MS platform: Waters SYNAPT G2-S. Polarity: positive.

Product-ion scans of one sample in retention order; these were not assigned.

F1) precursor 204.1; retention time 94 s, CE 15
60.1[5],
84.0[2],
84.1[17],
85.0[100],
86.0[8],
90.1[2],
129.1[2],
139.0[3],
141.0[2],
144.1[26],
145.0[5],
204.1[31]

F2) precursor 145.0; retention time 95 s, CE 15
104.5[47],
129.1[100]

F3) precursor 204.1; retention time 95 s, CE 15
61.1[2],
73.8[3],
84.1[4],
85.0[100],
86.0[2],
104.9[2],
123.8[2],
129.1[6],
140.6[2],
144.1[18],
145.0[6],
160.1[3],
182.4[3],
204.1[16]

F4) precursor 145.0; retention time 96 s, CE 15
103.9[77],
119.1[100]

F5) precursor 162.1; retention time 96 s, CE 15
102.1[73],
153.7[100],
162.1[36]

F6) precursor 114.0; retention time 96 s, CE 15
70.7[75],
114.0[100]

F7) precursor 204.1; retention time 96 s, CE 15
57.0[3],
81.5[3],
83.9[3],
84.1[3],
85.0[100],
85.1[2],
100.1[2],
123.0[2],
129.1[8],
138.5[5],
144.1[24],
146.9[2],
167.0[2],
173.1[3],
204.1[27]

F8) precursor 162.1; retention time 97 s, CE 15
82.9[89],
84.1[38],
96.1[70],
103.0[68],
104.0[62],
116.9[100],
162.1[39]

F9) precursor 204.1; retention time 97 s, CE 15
52.3[3],
55.2[3],
71.9[3],
79.0[3],
85.0[100],
86.0[22],
92.5[3],
97.4[8],
106.9[7],
111.5[4],
120.9[9],
127.9[2],
130.3[3],
144.1[25],
145.0[10],
146.9[4],
149.4[12],
162.5[3],
165.2[3],
167.0[5],
188.6[4],
204.1[26]

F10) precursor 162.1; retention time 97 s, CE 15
94.1[81],
103.0[62],
133.9[49],
136.1[100],
162.3[56]

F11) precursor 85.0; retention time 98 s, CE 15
72.9[100]

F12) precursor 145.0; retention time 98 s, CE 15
104.0[22],
104.4[44],
115.0[68],
121.0[100]

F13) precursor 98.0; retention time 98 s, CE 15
77.0[100]

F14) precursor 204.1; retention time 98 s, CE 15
84.1[6],
85.0[100],
85.5[3],
85.9[2],
86.0[18],
86.0[4],
94.5[5],
139.0[2],
144.1[4],
145.1[5],
145.9[4],
146.0[3],
170.4[4],
175.2[21],
204.1[31]

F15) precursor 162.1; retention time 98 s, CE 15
102.1[35],
103.0[100],
105.0[64],
106.0[23],
109.1[52],
162.1[83]

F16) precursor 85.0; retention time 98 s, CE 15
83.6[100]

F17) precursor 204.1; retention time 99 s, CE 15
71.2[7],
85.0[100],
86.0[7],
86.3[7],
95.2[7],
101.1[11],
107.2[9],
109.1[7],
122.4[9],
129.3[10],
129.9[7],
133.6[25],
144.1[7],
150.9[10],
155.7[11],
156.8[13],
157.1[14],
166.4[11],
177.1[9],
185.0[15],
189.1[17],
204.1[9]

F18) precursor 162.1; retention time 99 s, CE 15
85.0[21],
101.2[36],
102.1[36],
103.3[41],
121.9[50],
162.1[100],
162.3[47]

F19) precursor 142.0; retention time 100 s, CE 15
92.9[100]

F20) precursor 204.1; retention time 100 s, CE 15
84.1[8],
84.9[3],
85.0[3],
85.0[100],
99.1[6],
102.1[3],
125.0[5],
144.1[8],
144.3[2],
145.0[3],
145.1[6],
162.9[3],
174.9[2],
177.9[2],
194.9[4],
204.1[6],
204.1[20]

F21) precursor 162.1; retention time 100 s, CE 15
102.1[21],
102.3[34],
162.1[100]

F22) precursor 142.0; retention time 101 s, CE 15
84.1[100],
97.0[89]

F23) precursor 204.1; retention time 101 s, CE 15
84.1[7],
85.0[100],
144.1[16],
204.1[15]

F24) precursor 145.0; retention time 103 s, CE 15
59.6[100],
85.0[49],
127.2[51],
131.0[43]

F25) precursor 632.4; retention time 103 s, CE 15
167.0[100],
168.0[2],
169.0[2],
226.1[65],
226.4[3],
227.1[8],
265.7[8]

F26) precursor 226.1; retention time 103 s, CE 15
77.0[49],
114.0[34],
122.9[40],
129.9[53],
132.9[38],
136.6[100],
141.9[43]

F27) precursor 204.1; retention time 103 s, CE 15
84.1[7],
85.0[100],
86.0[3],
144.1[26],
145.0[5],
204.1[23]

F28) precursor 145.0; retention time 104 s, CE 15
84.1[100],
84.1[87]

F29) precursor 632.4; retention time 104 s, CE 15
99.0[4],
166.1[4],
167.0[100],
168.0[2],
190.4[2],
226.1[56],
227.1[7],
227.1[6],
228.0[4],
228.3[2],
267.5[2],
341.8[2],
429.2[8],
443.3[4]

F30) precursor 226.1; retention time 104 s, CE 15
98.9[34],
106.9[56],
128.3[100],
128.9[94],
146.9[83],
149.9[31],
168.9[72],
173.1[73]

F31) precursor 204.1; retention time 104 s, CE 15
54.2[3],
59.1[3],
84.1[7],
85.0[100],
85.1[2],
86.0[3],
144.1[14],
145.0[8],
145.1[3],
156.5[5],
171.0[3],
186.9[2],
204.1[14]

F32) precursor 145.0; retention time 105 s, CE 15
85.0[100]

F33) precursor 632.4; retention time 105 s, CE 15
166.1[3],
167.0[100],
168.0[16],
169.0[8],
203.0[9],
226.1[33],
226.1[13],
238.6[9],
256.9[7],
363.1[4],
389.5[5],
390.9[4],
447.9[3],
541.9[7],
571.9[9]

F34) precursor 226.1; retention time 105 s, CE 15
101.9[93],
156.1[100],
161.5[26],
207.0[60],
219.3[52]

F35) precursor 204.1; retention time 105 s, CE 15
84.1[8],
84.2[5],
85.0[100],
85.2[3],
86.0[5],
96.8[4],
120.9[2],
125.0[6],
125.7[6],
144.1[35],
145.0[2],
146.1[3],
181.6[2],
204.1[38]

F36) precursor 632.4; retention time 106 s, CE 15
167.0[27],
228.1[28],
231.3[23],
285.7[63],
299.2[100],
350.8[32],
430.8[75],
470.1[43],
552.2[48],
587.1[30]

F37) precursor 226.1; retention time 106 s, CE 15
101.1[100],
114.0[69],
121.1[46],
128.9[68],
133.4[91],
134.9[63],
139.0[62],
156.5[54],
160.0[43],
202.9[77]

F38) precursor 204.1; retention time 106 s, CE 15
55.3[5],
57.5[3],
68.0[3],
71.6[8],
83.2[10],
84.1[31],
85.0[100],
87.3[4],
121.8[5],
133.9[12],
139.9[11],
144.1[16],
146.9[3],
149.0[7],
157.8[4],
172.5[10],
175.9[5],
186.6[9],
187.9[4],
190.4[6],
204.1[22],
204.1[7]

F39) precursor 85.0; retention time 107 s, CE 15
78.4[100]

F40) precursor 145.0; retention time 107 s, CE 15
65.0[100],
144.8[49]

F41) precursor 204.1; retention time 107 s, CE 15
60.1[7],
84.1[8],
85.0[100],
85.3[4],
87.0[8],
87.7[4],
120.9[2],
122.4[10],
124.2[3],
124.9[3],
139.2[6],
144.1[30],
145.1[10],
155.0[3],
173.9[9],
187.1[16],
204.1[11]

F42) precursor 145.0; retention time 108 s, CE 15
58.6[51],
83.3[61],
83.7[100]

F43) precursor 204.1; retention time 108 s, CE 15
58.1[5],
85.0[100],
90.5[6],
92.6[5],
96.9[9],
98.4[17],
108.0[8],
109.2[5],
120.9[11],
124.4[8],
130.8[11],
132.9[5],
133.7[5],
144.1[29],
162.1[9],
162.1[7],
162.9[12],
167.8[17],
169.1[10],
172.2[12],
176.3[7],
204.1[39]

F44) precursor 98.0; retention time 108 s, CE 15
78.9[100]

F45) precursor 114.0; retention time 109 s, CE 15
94.1[100]

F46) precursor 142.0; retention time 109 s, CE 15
104.0[100],
104.0[31]

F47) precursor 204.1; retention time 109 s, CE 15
84.1[6],
85.0[100],
85.2[5],
102.1[5],
102.5[4],
120.9[7],
124.0[5],
124.9[8],
144.1[11],
147.0[19],
167.0[9],
172.4[4],
204.1[4],
204.1[21]

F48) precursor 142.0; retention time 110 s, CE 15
98.0[51],
98.8[33],
115.0[100]

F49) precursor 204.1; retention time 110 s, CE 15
81.0[15],
84.1[31],
85.0[93],
85.1[21],
86.0[48],
86.3[16],
93.2[25],
102.2[34],
102.6[21],
105.5[17],
139.0[18],
140.0[34],
144.1[100],
144.4[40],
149.1[16],
155.3[28],
164.9[17],
187.9[17],
188.0[28],
191.2[47],
192.7[41],
204.1[35]

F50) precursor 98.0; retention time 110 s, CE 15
71.6[100]

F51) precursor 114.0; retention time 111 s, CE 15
69.2[100],
72.9[29],
86.9[88]

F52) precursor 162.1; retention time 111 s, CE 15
103.0[69],
122.0[21],
122.9[100],
124.9[89],
150.0[44],
162.1[21]

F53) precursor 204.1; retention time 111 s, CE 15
84.1[28],
85.0[7],
85.0[100],
86.0[11],
120.9[20],
122.9[21],
124.0[13],
133.1[17],
139.0[5],
143.0[7],
162.9[13],
204.1[19],
204.1[10]

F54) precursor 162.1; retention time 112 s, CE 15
99.0[46],
102.1[100]

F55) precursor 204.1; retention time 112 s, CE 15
50.2[8],
54.5[8],
60.1[12],
72.4[8],
74.6[12],
85.0[100],
95.6[12],
98.0[27],
111.3[14],
113.7[8],
113.8[13],
129.1[16],
131.1[9],
144.1[44],
148.0[13],
162.1[19],
165.9[13],
166.2[12],
174.4[10],
192.0[8],
204.1[12],
204.1[8]

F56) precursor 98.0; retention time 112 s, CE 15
92.7[100]

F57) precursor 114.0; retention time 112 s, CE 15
84.0[93],
112.0[100],
114.0[69]

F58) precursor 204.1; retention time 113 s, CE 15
85.0[100],
85.1[11],
85.2[11],
96.7[8],
120.9[8],
127.1[23],
130.9[11],
144.1[50],
146.0[12],
147.1[18],
150.3[23],
155.7[9],
158.9[20],
159.1[15],
162.9[22],
204.1[64]

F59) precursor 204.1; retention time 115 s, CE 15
85.0[100],
85.1[8],
87.0[11],
102.0[15],
107.1[10],
123.0[19],
127.6[7],
132.1[18],
144.1[19],
144.9[9],
147.1[13],
167.0[9],
167.0[22],
199.1[28],
204.1[29],
204.2[13]

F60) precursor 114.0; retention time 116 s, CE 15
55.3[100]

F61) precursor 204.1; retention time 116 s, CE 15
60.1[13],
85.0[100],
103.0[8],
120.9[8],
126.0[8],
127.9[12],
131.9[10],
139.0[19],
144.1[21],
145.1[6],
148.9[5],
167.0[27]

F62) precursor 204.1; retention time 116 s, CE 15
50.5[5],
55.5[7],
58.4[5],
72.8[6],
85.0[7],
85.0[100],
89.8[11],
103.0[5],
105.2[6],
122.9[14],
137.0[7],
144.1[6],
145.0[8],
149.3[5],
150.4[5],
159.7[15],
166.9[4],
174.4[9],
177.2[5],
177.8[6],
191.5[8],
204.1[14]

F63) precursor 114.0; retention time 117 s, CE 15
85.8[100]
